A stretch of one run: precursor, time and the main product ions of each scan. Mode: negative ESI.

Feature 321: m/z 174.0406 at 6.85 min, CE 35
strong (>30%): 159.1862 156.0581 128.0951
medium (5-30%): 146.0986

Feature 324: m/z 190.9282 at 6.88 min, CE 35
strong (>30%): 146.8290

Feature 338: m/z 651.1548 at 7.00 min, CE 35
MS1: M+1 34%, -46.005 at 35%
strong (>30%): 628.2429 627.6122 605.1557 604.2522 462.8348
medium (5-30%): 633.1555 624.8926 560.7940 504.5620

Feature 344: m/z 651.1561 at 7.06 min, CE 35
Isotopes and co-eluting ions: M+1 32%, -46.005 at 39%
strong (>30%): 628.3907 614.7094 608.7223 605.6587 604.6980 588.9336 577.2062 540.7807
medium (5-30%): 633.0176 591.5308 563.3392 475.3610 438.0775

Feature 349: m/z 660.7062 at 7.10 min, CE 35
strong (>30%): 352.8775
medium (5-30%): 628.2549 617.7465 570.7625 503.9927 489.5945 350.7023 263.0966 226.1777 219.1363
weak (<5%): 642.6640 383.2359

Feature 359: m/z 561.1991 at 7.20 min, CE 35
strong (>30%): 542.8025 516.8802 515.8772 515.0105 514.3378 326.8641
medium (5-30%): 537.6970 486.5657 473.7976 431.3992 415.1487

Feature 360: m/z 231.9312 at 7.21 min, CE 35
strong (>30%): 187.8605
medium (5-30%): 143.8514
weak (<5%): 185.7785

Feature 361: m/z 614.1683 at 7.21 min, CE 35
strong (>30%): 604.7602 590.8738 568.9750 567.8920 555.3481 533.9033 525.7244 523.7518 468.0862
medium (5-30%): 596.5623 595.6996 552.3051 526.9496 469.7288 458.1469

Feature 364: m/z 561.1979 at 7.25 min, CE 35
strong (>30%): 543.4758 538.4327 514.9265 414.7936
medium (5-30%): 542.7571 489.4036 470.9691

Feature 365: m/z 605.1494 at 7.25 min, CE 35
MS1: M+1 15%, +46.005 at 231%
strong (>30%): 563.2117 545.2184 269.0597
medium (5-30%): 587.3970 561.9051 560.2209 558.8300 473.1176 350.3480
weak (<5%): 586.5521 582.2261 543.8471 269.8647 225.1945

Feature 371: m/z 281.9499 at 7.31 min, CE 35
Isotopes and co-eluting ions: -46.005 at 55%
strong (>30%): 235.9563
medium (5-30%): 263.9890 237.9929
weak (<5%): 237.2689

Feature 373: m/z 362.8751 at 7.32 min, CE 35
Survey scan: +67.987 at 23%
strong (>30%): 344.9289
medium (5-30%): 340.8608 199.0950

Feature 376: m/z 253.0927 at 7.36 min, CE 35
strong (>30%): 207.0557
medium (5-30%): 208.9827 162.9502
weak (<5%): 223.1568

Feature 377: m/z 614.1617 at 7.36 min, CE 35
strong (>30%): 590.3050 570.2521 568.7089 496.2612 377.3500 341.0528
medium (5-30%): 591.3079 568.0327 545.8983 526.0925 523.9417 501.7256

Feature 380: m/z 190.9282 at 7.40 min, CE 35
strong (>30%): 146.9757

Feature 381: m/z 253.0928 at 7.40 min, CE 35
strong (>30%): 207.0358
medium (5-30%): 208.9375

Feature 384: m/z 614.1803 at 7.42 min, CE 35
strong (>30%): 606.2077 604.9547 595.4665 307.9672
medium (5-30%): 607.7759 569.7138 568.8958 567.9870 541.0976 525.6696 503.8697 481.7962 468.0070
weak (<5%): 585.8957

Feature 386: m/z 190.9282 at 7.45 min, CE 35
strong (>30%): 146.8591

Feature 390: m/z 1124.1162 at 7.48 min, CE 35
strong (>30%): 1094.9286 846.2688 771.3792
medium (5-30%): 794.0734

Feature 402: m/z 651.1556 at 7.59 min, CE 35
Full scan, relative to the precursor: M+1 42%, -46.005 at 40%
strong (>30%): 640.9348 632.8182 629.8356 628.8954 623.5798 606.8485 540.8406
medium (5-30%): 604.8412 582.3419 576.8181 572.8917 566.7361 558.7927 505.0911 504.4418 420.9562 297.9153 255.0964

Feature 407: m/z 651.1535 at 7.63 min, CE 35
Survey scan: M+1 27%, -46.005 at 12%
strong (>30%): 624.5015 605.0373
medium (5-30%): 594.7519 586.2065 577.8144 561.2296 389.8838
weak (<5%): 562.9763 505.9166

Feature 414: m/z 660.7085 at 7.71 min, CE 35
strong (>30%): 615.0943 614.2783 352.9930
medium (5-30%): 635.6253 634.9617 632.7751 629.6158 617.4698 592.8371 570.8250 309.1531

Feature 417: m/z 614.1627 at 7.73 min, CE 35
strong (>30%): 570.2836 568.5653 567.6630 545.9033 525.4443 523.7791 467.7667 272.2065 260.0893
medium (5-30%): 598.8176 566.9155 542.8491 529.8297 507.7119

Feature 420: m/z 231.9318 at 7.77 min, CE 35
strong (>30%): 187.8614
weak (<5%): 186.0675

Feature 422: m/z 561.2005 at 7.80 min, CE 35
strong (>30%): 543.8885 533.1213 514.8858 476.5209 470.8131 428.9293 414.8602 356.0949
medium (5-30%): 524.4221 488.8719 487.9166 260.9471

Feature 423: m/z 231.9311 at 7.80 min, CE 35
strong (>30%): 187.9875

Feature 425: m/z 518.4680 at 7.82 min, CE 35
strong (>30%): 509.2786 503.4289 500.1518 474.1301 472.1620 428.1005
medium (5-30%): 501.0981 492.3873 305.0786

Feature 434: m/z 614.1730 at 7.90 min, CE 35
strong (>30%): 526.0938 523.8130
medium (5-30%): 569.8055 449.9142 433.9080 255.9184
weak (<5%): 545.8387

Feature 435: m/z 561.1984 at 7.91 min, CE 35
strong (>30%): 514.9694 499.9225 498.5190
medium (5-30%): 525.7087 517.9061 516.7023 499.1537 496.7046 492.7480 473.1627 470.9756

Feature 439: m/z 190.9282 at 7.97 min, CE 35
strong (>30%): 146.8289

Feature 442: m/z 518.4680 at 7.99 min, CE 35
strong (>30%): 504.0421 496.9586 488.2903 473.7564 450.8298 430.1266 428.8688 372.4105

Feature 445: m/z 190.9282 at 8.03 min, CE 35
strong (>30%): 146.8997

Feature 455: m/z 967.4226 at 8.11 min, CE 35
strong (>30%): 701.7297

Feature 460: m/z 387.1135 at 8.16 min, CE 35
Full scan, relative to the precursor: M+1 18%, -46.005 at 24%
strong (>30%): 341.1703
medium (5-30%): 368.8116

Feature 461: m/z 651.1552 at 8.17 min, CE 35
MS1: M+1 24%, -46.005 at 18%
strong (>30%): 648.4950 605.9229 604.8464 577.0629 576.3052 560.6454 544.7764
medium (5-30%): 632.8231 607.6523 504.7958

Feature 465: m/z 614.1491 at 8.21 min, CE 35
strong (>30%): 605.7658 596.2718
medium (5-30%): 593.2631 590.7224 583.2886 582.6282 570.8661 569.8383 567.2476 552.8835 526.8596 292.0543 271.8105
weak (<5%): 568.9902 523.9445

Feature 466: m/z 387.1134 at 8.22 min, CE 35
strong (>30%): 341.0401

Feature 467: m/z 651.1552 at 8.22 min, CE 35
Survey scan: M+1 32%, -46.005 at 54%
strong (>30%): 633.6273 607.3377 605.9407 604.5823 577.8342 573.1777 563.1630 342.7205 305.3277
medium (5-30%): 628.3183 585.9524 576.5570 560.8884

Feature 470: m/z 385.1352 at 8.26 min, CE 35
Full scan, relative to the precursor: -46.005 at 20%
strong (>30%): 339.1818
medium (5-30%): 367.0843
weak (<5%): 340.9830

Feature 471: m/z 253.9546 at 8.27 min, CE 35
strong (>30%): 235.9435 208.0689 207.0513
medium (5-30%): 217.8255 209.8623 192.2035 168.1265
weak (<5%): 238.9467

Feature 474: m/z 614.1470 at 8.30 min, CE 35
strong (>30%): 568.2979
medium (5-30%): 599.7939 596.6807 588.5633 582.8464 546.1872 532.1195 527.8365 523.5817

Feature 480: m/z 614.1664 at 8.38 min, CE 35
strong (>30%): 571.2326 570.5613 568.8295 567.6749 523.8437
medium (5-30%): 586.0483 569.7681 566.9280 551.9803 530.8336 507.9380 376.9451 272.1053 182.0331

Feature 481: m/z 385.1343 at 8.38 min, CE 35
strong (>30%): 339.1785
medium (5-30%): 367.0538
weak (<5%): 341.2373

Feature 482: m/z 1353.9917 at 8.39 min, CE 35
strong (>30%): 1309.8097

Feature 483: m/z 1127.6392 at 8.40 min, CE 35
strong (>30%): 1109.5339

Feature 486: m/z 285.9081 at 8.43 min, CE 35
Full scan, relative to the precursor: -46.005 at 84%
strong (>30%): 239.8551
medium (5-30%): 241.9854

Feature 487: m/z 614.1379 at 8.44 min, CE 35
strong (>30%): 590.8266 578.5831 569.8545 546.5776 540.8228 525.5536 523.6402 468.0144 271.8706
medium (5-30%): 568.4584

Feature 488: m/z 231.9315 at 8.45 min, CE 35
strong (>30%): 187.9312

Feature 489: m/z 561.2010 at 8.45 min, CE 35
strong (>30%): 542.8085 537.9346 530.2625 519.8639 493.8463 492.8537 473.0967 470.8154
medium (5-30%): 515.6590 515.0044 512.7980 498.7153 496.9370 487.5237 429.2593 410.7756 370.1287

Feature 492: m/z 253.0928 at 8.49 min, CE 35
strong (>30%): 207.0577
weak (<5%): 208.9606

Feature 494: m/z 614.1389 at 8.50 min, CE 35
strong (>30%): 570.9425 569.9306 567.9898 545.8546 523.9979 467.8210 391.8303
medium (5-30%): 530.5490 525.9597

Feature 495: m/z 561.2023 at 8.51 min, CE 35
strong (>30%): 552.3434 516.3405 514.9480 470.7196 414.7532
medium (5-30%): 543.6070 532.7989 527.4738 516.9821 499.8655 494.0610 474.0836

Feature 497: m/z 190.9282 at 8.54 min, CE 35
strong (>30%): 146.9599

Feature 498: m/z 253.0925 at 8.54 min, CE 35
strong (>30%): 206.9803
medium (5-30%): 235.0045

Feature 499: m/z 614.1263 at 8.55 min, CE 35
strong (>30%): 595.8237 568.8925 454.1459 305.9980
medium (5-30%): 567.5562 551.6946 549.8851 525.8991 524.2095 522.5970 515.0434 479.9651 378.2356

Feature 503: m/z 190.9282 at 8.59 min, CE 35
strong (>30%): 146.8533

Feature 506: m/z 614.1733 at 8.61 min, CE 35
strong (>30%): 598.9291 591.3290 568.3683 539.6233 526.1104 523.8558
medium (5-30%): 604.4782 569.7061 567.7476 553.4057 545.7079 444.8514 435.9556 305.8745

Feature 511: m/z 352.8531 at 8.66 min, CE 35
strong (>30%): 262.8286
medium (5-30%): 308.9861 306.9698 264.8907 218.7928 190.9574

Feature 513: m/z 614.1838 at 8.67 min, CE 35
strong (>30%): 582.1125 569.8626 568.7660 568.0005 539.7285 523.9521
medium (5-30%): 602.5854 595.7455 552.6879 532.8387 512.2017 485.1941 479.6957 469.9647

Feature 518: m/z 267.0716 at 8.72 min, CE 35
strong (>30%): 223.0603 221.0057
medium (5-30%): 248.8733 225.0224 224.0027 194.0686 166.9404 160.9787
weak (<5%): 207.9337

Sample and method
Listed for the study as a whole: Petroselinum crispum, blank sample
Mass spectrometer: LTQ-FT (Thermo Fisher Scientific)
This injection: cultivar: Paramount; tissue: root; organism: Petroselinum crispum; treatment: cultivation shelf grown
Project: LC-MS analysis of parsley
